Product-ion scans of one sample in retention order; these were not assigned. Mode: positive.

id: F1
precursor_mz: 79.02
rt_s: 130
|mz|relative abundance (%)|
|:---|:---|
|79.022|100.0|
|63.999|66.7|
|61.012|20.0|
|62.020|5.0|
|62.991|2.4|
END

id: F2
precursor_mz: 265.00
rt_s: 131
|mz|relative abundance (%)|
|:---|:---|
|241.988|100.0|
|223.978|59.2|
|256.004|34.8|
|237.993|2.8|
|196.966|2.1|
|116.071|1.8|
|251.984|1.2|
END

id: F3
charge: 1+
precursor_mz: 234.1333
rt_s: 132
|mz|relative abundance (%)|
|:---|:---|
|84.045|100.0|
|234.134|81.5|
|217.131|43.9|
|214.972|29.9|
|217.108|28.3|
|89.061|26.7|
|128.071|25.3|
|215.975|15.7|
|87.045|12.0|
|216.124|8.6|
END

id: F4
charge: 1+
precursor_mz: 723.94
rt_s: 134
|mz|relative abundance (%)|
|:---|:---|
|473.960|100.0|
|464.959|59.0|
|696.928|23.9|
|465.954|7.6|
|687.923|3.2|
|446.950|2.7|
|241.989|1.9|
|434.284|1.4|
|250.989|1.4|
|60.025|1.1|
END

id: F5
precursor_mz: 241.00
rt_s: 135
|mz|relative abundance (%)|
|:---|:---|
|213.993|100.0|
|232.004|71.5|
|223.978|51.7|
|209.060|4.1|
|196.967|3.4|
END

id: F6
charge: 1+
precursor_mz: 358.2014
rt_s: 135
|mz|relative abundance (%)|
|:---|:---|
|191.107|100.0|
|358.203|46.0|
|161.097|11.9|
|192.111|8.8|
|135.081|4.8|
|312.195|1.7|
|173.097|1.6|
|350.408|1.3|
|189.216|1.2|
|227.954|1.2|
END

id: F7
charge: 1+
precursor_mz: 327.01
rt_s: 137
|mz|relative abundance (%)|
|:---|:---|
|98.985|100.0|
|174.993|51.6|
|251.001|19.1|
|291.196|4.7|
|327.013|2.0|
|59.050|1.5|
|116.996|1.2|
|117.092|1.1|
END

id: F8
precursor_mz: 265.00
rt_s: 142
|mz|relative abundance (%)|
|:---|:---|
|241.988|100.0|
|223.978|59.4|
|256.004|35.0|
|251.984|2.0|
|196.967|2.0|
|237.993|1.9|
|214.978|1.4|
|242.992|1.0|
END

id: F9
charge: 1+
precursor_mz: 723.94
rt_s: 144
|mz|relative abundance (%)|
|:---|:---|
|473.959|100.0|
|464.959|57.3|
|696.930|26.8|
|465.953|7.9|
|446.949|4.9|
|687.928|4.8|
|241.989|3.0|
|464.896|2.5|
|223.978|2.4|
|455.962|2.0|
END

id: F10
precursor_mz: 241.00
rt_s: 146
|mz|relative abundance (%)|
|:---|:---|
|213.993|100.0|
|232.004|66.7|
|223.978|55.4|
|209.060|3.7|
END

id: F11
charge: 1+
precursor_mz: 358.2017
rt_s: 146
|mz|relative abundance (%)|
|:---|:---|
|191.107|100.0|
|358.203|57.6|
|161.096|12.9|
|192.111|5.5|
|323.187|5.4|
|135.081|3.1|
|312.196|3.0|
|305.178|2.4|
|296.294|2.2|
|173.097|1.7|
END

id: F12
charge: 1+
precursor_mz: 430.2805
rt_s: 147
|mz|relative abundance (%)|
|:---|:---|
|430.282|100.0|
|220.155|20.5|
|221.158|1.3|
|280.192|1.3|
END

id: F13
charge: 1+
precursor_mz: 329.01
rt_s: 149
|mz|relative abundance (%)|
|:---|:---|
|98.985|100.0|
|174.993|38.0|
|176.990|17.9|
|252.998|14.3|
|251.001|7.2|
|268.265|4.3|
|329.007|3.4|
|293.212|3.2|
|88.077|1.0|
END

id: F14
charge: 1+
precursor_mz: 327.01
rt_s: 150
|mz|relative abundance (%)|
|:---|:---|
|98.985|100.0|
|174.993|53.8|
|251.001|20.6|
|282.137|5.7|
|327.010|3.1|
|291.198|2.4|
|88.077|1.5|
|59.050|1.1|
END

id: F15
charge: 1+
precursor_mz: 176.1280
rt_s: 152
|mz|relative abundance (%)|
|:---|:---|
|176.129|100.0|
|114.092|51.0|
|149.024|39.2|
|158.081|6.4|
|115.095|1.6|
|130.033|1.0|
|59.050|0.9|
|88.023|0.9|
|68.908|0.7|
|73.029|0.7|
END

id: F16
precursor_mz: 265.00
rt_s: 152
|mz|relative abundance (%)|
|:---|:---|
|241.988|100.0|
|223.978|63.8|
|256.004|34.2|
|196.966|2.8|
|237.992|2.4|
|214.978|1.7|
|251.984|1.4|
END

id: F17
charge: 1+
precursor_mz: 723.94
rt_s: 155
|mz|relative abundance (%)|
|:---|:---|
|473.959|100.0|
|464.959|51.3|
|696.932|14.3|
|465.956|8.2|
|241.989|2.3|
|500.409|2.2|
|376.398|2.1|
|369.263|2.1|
|219.263|2.1|
|88.951|1.8|
END

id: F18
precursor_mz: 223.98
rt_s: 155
|mz|relative abundance (%)|
|:---|:---|
|149.024|100.0|
|177.055|50.6|
|150.028|10.4|
|59.050|8.0|
|178.060|7.2|
|142.978|6.2|
|83.891|5.0|
|63.963|4.3|
END

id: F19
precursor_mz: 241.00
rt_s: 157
|mz|relative abundance (%)|
|:---|:---|
|213.993|100.0|
|232.004|74.9|
|223.978|53.9|
|209.060|12.9|
|103.076|3.7|
END

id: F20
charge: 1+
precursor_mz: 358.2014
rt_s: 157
|mz|relative abundance (%)|
|:---|:---|
|191.107|100.0|
|358.203|49.0|
|161.097|15.8|
|192.111|6.6|
|135.081|4.5|
|305.177|1.8|
|323.185|1.5|
|151.076|1.0|
|120.901|1.0|
|212.888|1.0|
END

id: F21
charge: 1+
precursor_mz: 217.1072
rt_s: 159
|mz|relative abundance (%)|
|:---|:---|
|217.107|100.0|
|173.082|48.9|
|155.071|35.4|
|111.045|21.0|
|129.055|6.3|
|89.061|5.9|
|199.097|5.4|
|101.061|3.0|
|83.050|2.7|
|130.033|2.2|
END

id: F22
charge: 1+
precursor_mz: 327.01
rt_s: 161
|mz|relative abundance (%)|
|:---|:---|
|98.985|100.0|
|174.993|56.3|
|251.001|20.0|
|327.009|2.8|
|175.996|1.2|
|116.995|1.1|
END

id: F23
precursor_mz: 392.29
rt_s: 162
|mz|relative abundance (%)|
|:---|:---|
|149.024|100.0|
|167.034|32.9|
|71.087|22.2|
|150.027|17.8|
|57.071|10.2|
|168.038|6.4|
|141.114|5.8|
|142.118|4.0|
|279.160|3.3|
|113.133|2.9|
END

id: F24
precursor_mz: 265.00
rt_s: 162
|mz|relative abundance (%)|
|:---|:---|
|241.988|100.0|
|223.977|48.9|
|256.004|35.0|
|237.993|2.2|
|196.966|1.9|
|214.977|1.4|
|251.984|1.2|
END

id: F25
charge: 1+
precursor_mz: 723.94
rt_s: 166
|mz|relative abundance (%)|
|:---|:---|
|473.959|100.0|
|464.959|56.3|
|696.933|24.2|
|687.921|4.6|
|465.952|3.8|
|446.947|3.4|
|542.455|2.7|
|643.335|2.5|
|439.284|2.5|
|232.741|2.3|
END

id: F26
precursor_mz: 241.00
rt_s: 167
|mz|relative abundance (%)|
|:---|:---|
|213.993|100.0|
|232.004|76.6|
|223.977|50.7|
|209.061|9.4|
|103.076|2.7|
END

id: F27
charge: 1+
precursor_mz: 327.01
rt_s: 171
|mz|relative abundance (%)|
|:---|:---|
|98.985|100.0|
|174.993|54.4|
|251.001|24.2|
|327.009|4.5|
|116.995|1.1|
END

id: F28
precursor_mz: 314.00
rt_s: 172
|mz|relative abundance (%)|
|:---|:---|
|91.055|100.0|
|272.970|58.1|
|149.024|51.8|
|92.059|11.0|
|150.027|7.3|
|205.087|4.3|
|276.867|1.0|
END

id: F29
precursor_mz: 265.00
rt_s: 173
|mz|relative abundance (%)|
|:---|:---|
|241.988|100.0|
|223.978|55.4|
|256.004|34.7|
|196.966|1.9|
|237.993|1.8|
|214.978|1.2|
|251.984|1.1|
END

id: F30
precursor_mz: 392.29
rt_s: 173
|mz|relative abundance (%)|
|:---|:---|
|149.024|100.0|
|167.034|29.4|
|71.087|22.9|
|150.027|17.8|
|57.071|11.0|
|141.114|8.6|
|142.118|6.7|
|168.038|5.1|
|279.160|4.1|
|72.090|2.6|
END

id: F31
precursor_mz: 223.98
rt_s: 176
|mz|relative abundance (%)|
|:---|:---|
|149.024|100.0|
|177.055|42.5|
|223.977|12.8|
|150.027|7.2|
|178.960|6.9|
|212.851|6.8|
|125.845|6.2|
END

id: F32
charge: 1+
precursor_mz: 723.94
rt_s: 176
|mz|relative abundance (%)|
|:---|:---|
|473.959|100.0|
|464.958|46.3|
|696.927|28.8|
|465.954|9.1|
|241.990|3.9|
|614.598|2.6|
|687.923|2.5|
|446.950|2.4|
|123.152|2.4|
|671.642|2.3|
END

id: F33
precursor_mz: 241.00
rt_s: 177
|mz|relative abundance (%)|
|:---|:---|
|213.993|100.0|
|232.004|69.6|
|223.978|53.3|
|209.061|8.3|
|214.014|3.8|
END

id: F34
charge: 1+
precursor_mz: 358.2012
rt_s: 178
|mz|relative abundance (%)|
|:---|:---|
|191.107|100.0|
|358.202|43.2|
|161.097|11.5|
|192.111|7.3|
|135.081|4.8|
|173.097|1.6|
|91.055|1.5|
|323.186|1.3|
|267.253|1.1|
|305.175|1.1|
END

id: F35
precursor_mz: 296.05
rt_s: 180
|mz|relative abundance (%)|
|:---|:---|
|184.020|100.0|
|240.083|53.1|
|250.989|49.8|
|277.217|46.8|
|269.035|29.5|
|88.077|23.6|
|278.219|10.4|
|87.045|9.1|
|179.144|7.8|
|59.050|7.4|
END

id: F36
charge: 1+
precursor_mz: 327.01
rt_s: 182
|mz|relative abundance (%)|
|:---|:---|
|98.985|100.0|
|174.993|52.8|
|251.001|20.2|
|327.008|2.5|
|116.995|1.2|
END

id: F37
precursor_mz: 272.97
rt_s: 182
|mz|relative abundance (%)|
|:---|:---|
|272.971|100.0|
|58.066|6.8|
|140.144|1.3|
|160.121|1.2|
|118.891|1.0|
|68.918|1.0|
|69.015|0.9|
|53.906|0.8|
END

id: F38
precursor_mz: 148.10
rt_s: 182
|mz|relative abundance (%)|
|:---|:---|
|130.087|100.0|
|148.097|39.8|
|121.029|18.6|
|123.965|11.4|
|131.090|5.8|
|112.076|3.8|
|88.076|3.6|
|105.034|1.4|
|85.053|1.4|
|73.066|1.3|
END

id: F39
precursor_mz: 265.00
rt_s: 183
|mz|relative abundance (%)|
|:---|:---|
|241.988|100.0|
|223.978|53.0|
|256.004|31.9|
|196.966|2.2|
|237.992|1.9|
|251.984|1.3|
|214.977|1.1|
END

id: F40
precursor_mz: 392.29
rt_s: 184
|mz|relative abundance (%)|
|:---|:---|
|149.024|100.0|
|167.035|27.6|
|71.087|25.5|
|150.027|17.0|
|57.071|11.2|
|141.114|6.7|
|168.038|5.8|
|142.118|4.8|
|279.160|3.4|
|113.133|2.9|
END

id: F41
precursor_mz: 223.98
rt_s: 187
|mz|relative abundance (%)|
|:---|:---|
|149.024|100.0|
|177.056|54.3|
|223.977|15.0|
|73.029|10.0|
|150.028|9.4|
|178.059|9.2|
|89.061|6.5|
|214.955|6.5|
|58.983|5.8|
END

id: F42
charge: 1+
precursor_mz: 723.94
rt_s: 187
|mz|relative abundance (%)|
|:---|:---|
|473.959|100.0|
|464.959|55.1|
|696.930|18.5|
|474.958|4.1|
|473.894|3.9|
|687.925|3.8|
|446.949|3.6|
|465.950|3.0|
|502.694|2.7|
|612.346|2.5|
END

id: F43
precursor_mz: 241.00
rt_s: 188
|mz|relative abundance (%)|
|:---|:---|
|213.993|100.0|
|232.004|68.9|
|223.978|56.5|
|209.060|13.4|
|214.014|4.0|
|196.968|3.3|
|231.982|3.2|
|195.124|2.5|
END

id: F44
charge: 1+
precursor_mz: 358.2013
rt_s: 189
|mz|relative abundance (%)|
|:---|:---|
|191.107|100.0|
|358.202|43.5|
|161.097|13.2|
|192.111|4.5|
|135.081|1.9|
|330.921|1.5|
|173.096|1.4|
|91.055|1.1|
END

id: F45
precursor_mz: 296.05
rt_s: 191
|mz|relative abundance (%)|
|:---|:---|
|184.020|100.0|
|240.083|61.8|
|250.989|47.9|
|269.036|33.5|
|277.217|28.6|
|88.077|17.4|
|278.221|6.7|
|241.989|6.4|
|99.081|5.7|
|87.045|5.0|
END

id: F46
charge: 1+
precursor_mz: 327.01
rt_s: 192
|mz|relative abundance (%)|
|:---|:---|
|98.985|100.0|
|174.993|56.2|
|251.001|25.7|
|327.009|1.6|
|116.995|1.1|
END

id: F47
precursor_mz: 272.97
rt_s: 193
|mz|relative abundance (%)|
|:---|:---|
|272.971|100.0|
|58.066|11.6|
|123.117|2.3|
|163.815|1.4|
END

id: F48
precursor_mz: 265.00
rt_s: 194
|mz|relative abundance (%)|
|:---|:---|
|241.988|100.0|
|223.978|48.4|
|256.004|32.8|
|237.994|1.9|
|196.966|1.8|
|251.984|1.4|
|214.978|1.3|
END

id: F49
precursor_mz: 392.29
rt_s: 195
|mz|relative abundance (%)|
|:---|:---|
|149.024|100.0|
|167.034|26.4|
|71.087|23.4|
|150.027|16.4|
|57.071|10.5|
|141.114|7.6|
|142.118|6.1|
|168.038|5.7|
|279.160|4.2|
|113.133|3.2|
END

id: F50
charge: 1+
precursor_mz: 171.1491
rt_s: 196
|mz|relative abundance (%)|
|:---|:---|
|171.150|100.0|
|89.072|48.5|
|72.045|22.8|
|83.087|5.8|
|101.060|1.8|
|111.044|1.1|
|55.055|1.1|
|109.102|0.8|
|107.086|0.8|
|97.102|0.7|
END

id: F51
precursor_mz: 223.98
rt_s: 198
|mz|relative abundance (%)|
|:---|:---|
|149.024|100.0|
|177.055|41.6|
|150.027|9.5|
|178.059|7.5|
|196.967|6.5|
|89.061|5.8|
|110.961|5.1|
END

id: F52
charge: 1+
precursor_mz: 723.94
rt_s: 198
|mz|relative abundance (%)|
|:---|:---|
|473.959|100.0|
|464.959|51.2|
|696.933|21.8|
|465.955|10.8|
|473.894|5.1|
|241.988|4.5|
|697.041|3.6|
|446.947|3.3|
|497.709|3.1|
|121.958|2.8|
END

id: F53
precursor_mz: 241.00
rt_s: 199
|mz|relative abundance (%)|
|:---|:---|
|213.993|100.0|
|232.004|71.5|
|223.978|50.5|
|209.061|10.4|
|89.061|6.0|
|195.123|3.1|
END

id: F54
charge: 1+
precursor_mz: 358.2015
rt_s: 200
|mz|relative abundance (%)|
|:---|:---|
|191.107|100.0|
|358.202|45.8|
|161.097|14.5|
|192.111|6.8|
|135.081|3.9|
|341.183|3.8|
|103.040|1.4|
|89.061|1.3|
|60.037|1.1|
END

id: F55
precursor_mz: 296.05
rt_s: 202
|mz|relative abundance (%)|
|:---|:---|
|184.020|100.0|
|250.989|56.8|
|240.082|46.8|
|269.035|34.5|
|277.217|29.6|
|88.077|14.9|
|241.988|4.8|
|87.045|4.7|
|278.218|4.6|
|241.084|3.9|
END

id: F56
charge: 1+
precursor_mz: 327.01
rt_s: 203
|mz|relative abundance (%)|
|:---|:---|
|98.985|100.0|
|174.993|53.5|
|251.001|23.2|
|327.009|3.2|
|116.995|1.2|
END

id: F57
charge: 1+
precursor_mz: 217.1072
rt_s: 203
|mz|relative abundance (%)|
|:---|:---|
|217.107|100.0|
|173.082|54.7|
|155.071|33.6|
|111.045|23.8|
|129.055|9.1|
|199.097|7.8|
|89.061|6.5|
|116.108|3.3|
|101.060|2.6|
|74.098|2.3|
END

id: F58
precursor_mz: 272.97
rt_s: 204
|mz|relative abundance (%)|
|:---|:---|
|272.971|100.0|
|58.066|10.5|
|123.118|1.9|
|255.160|1.8|
END

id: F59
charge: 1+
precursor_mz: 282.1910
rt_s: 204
|mz|relative abundance (%)|
|:---|:---|
|282.192|100.0|
|114.962|70.6|
|89.061|69.0|
|133.087|36.2|
|171.024|32.5|
|177.113|28.5|
|265.004|15.5|
|227.087|13.2|
|265.164|5.8|
|241.005|3.7|
END

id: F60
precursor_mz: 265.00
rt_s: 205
|mz|relative abundance (%)|
|:---|:---|
|241.988|100.0|
|223.978|54.4|
|256.004|34.1|
|237.993|2.3|
|196.967|2.2|
|251.984|1.3|
END

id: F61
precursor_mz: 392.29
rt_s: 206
|mz|relative abundance (%)|
|:---|:---|
|149.024|100.0|
|167.035|28.8|
|71.087|22.2|
|150.027|18.7|
|57.071|10.8|
|141.114|7.8|
|168.038|4.9|
|142.118|4.7|
|279.160|4.1|
|72.090|2.1|
END

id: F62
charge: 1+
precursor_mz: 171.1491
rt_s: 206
|mz|relative abundance (%)|
|:---|:---|
|171.150|100.0|
|89.072|42.6|
|72.045|19.6|
|83.086|4.5|
|101.061|2.0|
|55.055|2.0|
|69.071|0.9|
|111.045|0.8|
|153.091|0.8|
|109.102|0.7|
END

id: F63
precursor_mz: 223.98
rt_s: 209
|mz|relative abundance (%)|
|:---|:---|
|149.024|100.0|
|177.056|49.2|
|89.060|8.8|
|178.059|8.1|
|223.977|7.7|
|79.092|5.8|
|58.979|5.3|
|95.043|5.0|
END

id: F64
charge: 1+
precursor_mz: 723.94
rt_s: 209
|mz|relative abundance (%)|
|:---|:---|
|473.960|100.0|
|464.959|43.8|
|696.927|23.3|
|465.954|5.4|
|250.990|3.2|
|687.923|2.8|
|256.028|2.6|
|609.293|2.5|
|87.059|2.3|
|58.916|2.0|
END

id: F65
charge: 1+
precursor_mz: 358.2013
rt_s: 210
|mz|relative abundance (%)|
|:---|:---|
|191.107|100.0|
|358.202|36.3|
|161.097|11.7|
|192.110|7.6|
|135.081|3.8|
|173.096|1.5|
|330.921|1.4|
|91.055|1.3|
|298.785|1.1|
|147.080|1.1|
END

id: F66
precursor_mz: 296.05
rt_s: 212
|mz|relative abundance (%)|
|:---|:---|
|184.020|100.0|
|240.082|66.6|
|250.989|63.4|
|269.036|43.7|
|277.217|26.1|
|88.077|19.5|
|278.222|9.9|
|59.050|6.1|
|135.117|5.8|
|286.235|4.8|
END

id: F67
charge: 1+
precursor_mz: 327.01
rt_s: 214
|mz|relative abundance (%)|
|:---|:---|
|98.985|100.0|
|174.993|53.9|
|251.001|19.2|
|327.007|2.5|
END

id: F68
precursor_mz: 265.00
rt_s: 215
|mz|relative abundance (%)|
|:---|:---|
|241.988|100.0|
|223.978|50.7|
|256.004|33.0|
|214.978|1.7|
|237.994|1.6|
|251.983|1.6|
|196.966|1.2|
END

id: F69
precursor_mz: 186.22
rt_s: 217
|mz|relative abundance (%)|
|:---|:---|
|186.222|100.0|
|88.022|43.6|
|104.993|10.0|
|83.087|5.8|
|142.069|2.9|
|130.160|2.4|
|105.049|1.3|
|130.939|0.7|
|71.948|0.5|
|55.056|0.5|
END

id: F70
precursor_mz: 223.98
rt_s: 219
|mz|relative abundance (%)|
|:---|:---|
|149.024|100.0|
|177.056|44.8|
|178.059|13.9|
|150.027|12.1|
|223.977|10.0|
|168.998|7.6|
|212.873|7.5|
|139.914|7.4|
|59.050|6.5|
|140.052|5.9|
END

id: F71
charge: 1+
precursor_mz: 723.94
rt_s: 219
|mz|relative abundance (%)|
|:---|:---|
|473.959|100.0|
|464.959|50.8|
|696.930|22.7|
|465.953|4.4|
|687.919|3.6|
|596.407|3.3|
|501.335|3.2|
|200.243|3.1|
|250.990|3.0|
|461.677|2.9|
END

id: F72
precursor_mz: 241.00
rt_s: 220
|mz|relative abundance (%)|
|:---|:---|
|213.993|100.0|
|232.004|80.8|
|223.978|61.5|
|209.061|9.7|
|223.210|4.0|
|89.061|4.0|
|196.968|3.9|
|103.076|3.7|
|195.123|3.4|
|105.035|3.3|
END

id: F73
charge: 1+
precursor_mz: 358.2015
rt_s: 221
|mz|relative abundance (%)|
|:---|:---|
|191.107|100.0|
|358.202|40.1|
|161.097|14.7|
|135.081|4.7|
|192.111|4.1|
|330.922|1.4|
|173.096|1.4|
|243.935|1.0|
END

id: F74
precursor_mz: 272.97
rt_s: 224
|mz|relative abundance (%)|
|:---|:---|
|272.971|100.0|
|58.066|12.9|
|123.117|1.8|
|140.143|1.8|
|212.881|1.4|
|104.994|1.3|
|66.963|1.2|
|75.047|1.1|
|56.033|1.0|
END

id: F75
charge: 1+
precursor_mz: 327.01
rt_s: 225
|mz|relative abundance (%)|
|:---|:---|
|98.985|100.0|
|174.993|49.1|
|251.001|20.0|
|327.009|3.2|
END

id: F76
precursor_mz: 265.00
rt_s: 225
|mz|relative abundance (%)|
|:---|:---|
|241.988|100.0|
|223.977|48.4|
|256.004|32.0|
|237.992|2.1|
|196.967|1.6|
|214.977|1.6|
|251.984|1.3|
END

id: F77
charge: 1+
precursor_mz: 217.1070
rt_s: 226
|mz|relative abundance (%)|
|:---|:---|
|217.107|100.0|
|173.081|50.8|
|155.071|31.2|
|111.045|20.8|
|89.061|9.1|
|199.097|8.0|
|134.074|7.4|
|129.055|7.4|
|102.122|3.6|
|101.061|2.5|
END

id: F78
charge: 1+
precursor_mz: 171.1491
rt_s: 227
|mz|relative abundance (%)|
|:---|:---|
|171.150|100.0|
|89.072|42.6|
|72.045|20.7|
|83.086|3.6|
|101.061|1.9|
|55.055|1.0|
|109.102|0.9|
|111.045|0.7|
|153.103|0.5|
END

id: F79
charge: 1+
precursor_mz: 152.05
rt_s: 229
|mz|relative abundance (%)|
|:---|:---|
|152.048|100.0|
|59.074|14.7|
|58.066|12.9|
|89.061|8.1|
|111.067|1.9|
|59.050|1.5|
|91.925|0.9|
END

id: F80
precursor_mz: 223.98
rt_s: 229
|mz|relative abundance (%)|
|:---|:---|
|149.024|100.0|
|177.056|55.4|
|223.978|14.5|
|178.059|11.1|
|89.061|9.9|
END

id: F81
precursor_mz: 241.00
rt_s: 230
|mz|relative abundance (%)|
|:---|:---|
|213.993|100.0|
|232.004|57.0|
|223.977|55.1|
|209.060|9.3|
|195.124|4.1|
|212.848|3.1|
|89.061|3.0|
|223.210|3.0|
|139.915|2.7|
|196.966|2.5|
END

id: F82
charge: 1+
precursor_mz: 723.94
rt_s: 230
|mz|relative abundance (%)|
|:---|:---|
|473.959|100.0|
|464.959|57.3|
|696.930|21.2|
|465.958|3.8|
|423.350|3.5|
|687.929|3.3|
|241.987|3.1|
|624.339|2.9|
|474.959|2.8|
|288.875|2.5|
END

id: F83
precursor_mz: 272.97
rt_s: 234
|mz|relative abundance (%)|
|:---|:---|
|272.971|100.0|
|58.066|14.3|
|140.143|1.6|
|256.161|1.3|
END

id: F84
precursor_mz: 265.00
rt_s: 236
|mz|relative abundance (%)|
|:---|:---|
|241.988|100.0|
|223.978|46.4|
|256.004|33.7|
|196.966|2.0|
|237.993|1.8|
|214.978|1.2|
|251.984|1.2|
|242.989|1.0|
END

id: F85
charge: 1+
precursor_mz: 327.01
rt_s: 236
|mz|relative abundance (%)|
|:---|:---|
|98.985|100.0|
|174.993|52.5|
|251.001|22.7|
|327.008|2.7|
|116.996|1.3|
END

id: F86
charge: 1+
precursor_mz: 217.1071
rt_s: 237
|mz|relative abundance (%)|
|:---|:---|
|217.107|100.0|
|173.082|53.6|
|155.071|37.6|
|111.045|17.8|
|134.074|14.6|
|102.122|11.0|
|89.061|9.0|
|129.055|8.5|
|199.097|8.2|
|146.112|6.4|
END

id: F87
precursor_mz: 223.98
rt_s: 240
|mz|relative abundance (%)|
|:---|:---|
|149.024|100.0|
|177.056|52.0|
|89.061|8.4|
|223.976|7.8|
|73.029|7.6|
|212.878|7.4|
|167.993|6.5|
|178.059|6.1|
|79.940|5.6|
END

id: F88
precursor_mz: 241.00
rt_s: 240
|mz|relative abundance (%)|
|:---|:---|
|213.993|100.0|
|232.004|65.7|
|223.978|59.2|
|209.061|11.1|
|195.123|4.5|
|103.076|3.1|
|223.767|2.4|
END

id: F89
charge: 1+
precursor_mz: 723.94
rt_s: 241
|mz|relative abundance (%)|
|:---|:---|
|473.959|100.0|
|464.959|48.1|
|696.931|17.1|
|465.952|9.0|
|687.915|5.0|
|473.893|4.0|
|474.953|2.5|
|241.988|2.4|
|127.991|2.2|
END

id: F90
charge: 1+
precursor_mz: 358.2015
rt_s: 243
|mz|relative abundance (%)|
|:---|:---|
|191.107|100.0|
|358.202|41.6|
|161.097|12.5|
|192.111|5.7|
|135.081|5.3|
|173.097|1.9|
|330.921|1.4|
|281.155|1.1|
|276.749|1.0|
END

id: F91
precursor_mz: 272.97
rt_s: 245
|mz|relative abundance (%)|
|:---|:---|
|272.971|100.0|
|58.066|10.0|
|123.117|2.3|
|195.054|1.5|
|160.899|1.4|
|73.926|1.3|
|118.964|1.3|
|53.952|1.0|
END

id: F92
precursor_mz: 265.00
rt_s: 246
|mz|relative abundance (%)|
|:---|:---|
|241.988|100.0|
|223.978|46.3|
|256.004|31.9|
|237.993|2.4|
|196.967|1.9|
|251.984|1.1|
|242.992|1.1|
END

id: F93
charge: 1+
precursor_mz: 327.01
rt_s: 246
|mz|relative abundance (%)|
|:---|:---|
|98.985|100.0|
|174.993|57.3|
|251.001|22.0|
|327.010|3.1|
|251.026|1.1|
END

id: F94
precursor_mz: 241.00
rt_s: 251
|mz|relative abundance (%)|
|:---|:---|
|213.993|100.0|
|232.004|64.6|
|223.978|55.8|
|209.060|14.2|
|195.123|6.4|
|223.211|5.3|
|171.113|5.0|
|89.061|4.6|
|196.966|3.8|
|196.128|3.6|
END

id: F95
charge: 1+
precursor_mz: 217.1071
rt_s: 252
|mz|relative abundance (%)|
|:---|:---|
|217.107|100.0|
|173.081|55.8|
|155.071|35.4|
|111.045|18.5|
|129.055|9.2|
|134.074|9.1|
|199.098|8.3|
|89.061|6.3|
|101.061|2.5|
|130.032|2.2|
END

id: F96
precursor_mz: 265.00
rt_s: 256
|mz|relative abundance (%)|
|:---|:---|
|241.988|100.0|
|223.978|45.0|
|256.004|33.8|
|196.967|2.2|
|237.992|2.1|
|214.978|1.7|
|251.984|1.4|
END

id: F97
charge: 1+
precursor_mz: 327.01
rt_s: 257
|mz|relative abundance (%)|
|:---|:---|
|98.985|100.0|
|174.993|59.2|
|251.001|23.3|
|327.011|2.6|
|116.996|1.0|
END

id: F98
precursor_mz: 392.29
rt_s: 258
|mz|relative abundance (%)|
|:---|:---|
|149.024|100.0|
|167.035|29.0|
|71.087|22.2|
|150.027|16.2|
|57.071|10.0|
|168.038|4.8|
|141.114|4.8|
|113.133|3.5|
|279.161|3.4|
|142.118|3.3|
END

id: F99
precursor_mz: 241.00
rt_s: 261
|mz|relative abundance (%)|
|:---|:---|
|213.993|100.0|
|232.004|70.9|
|223.978|55.8|
|209.060|8.0|
|217.994|6.9|
|89.061|6.4|
|105.034|5.7|
|195.123|4.1|
|59.050|4.0|
|142.848|3.5|
END

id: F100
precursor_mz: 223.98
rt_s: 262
|mz|relative abundance (%)|
|:---|:---|
|149.024|100.0|
|177.055|48.6|
|178.059|9.8|
|196.967|8.0|
|167.995|7.4|
|214.857|7.4|
|223.979|6.8|
|89.061|6.6|
|162.113|6.3|
|56.973|5.5|
END

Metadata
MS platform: Q Exactive
Preparation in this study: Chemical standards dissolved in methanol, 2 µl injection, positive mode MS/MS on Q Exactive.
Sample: material: chemical standards of root exudate compounds; method: positive mode MS/MS, Q Exactive, 2 µl injection; run type: standard; extract: methanol
Dataset: Library of exudate compounds
Tags: Exudates, compounds, LCMS
MassIVE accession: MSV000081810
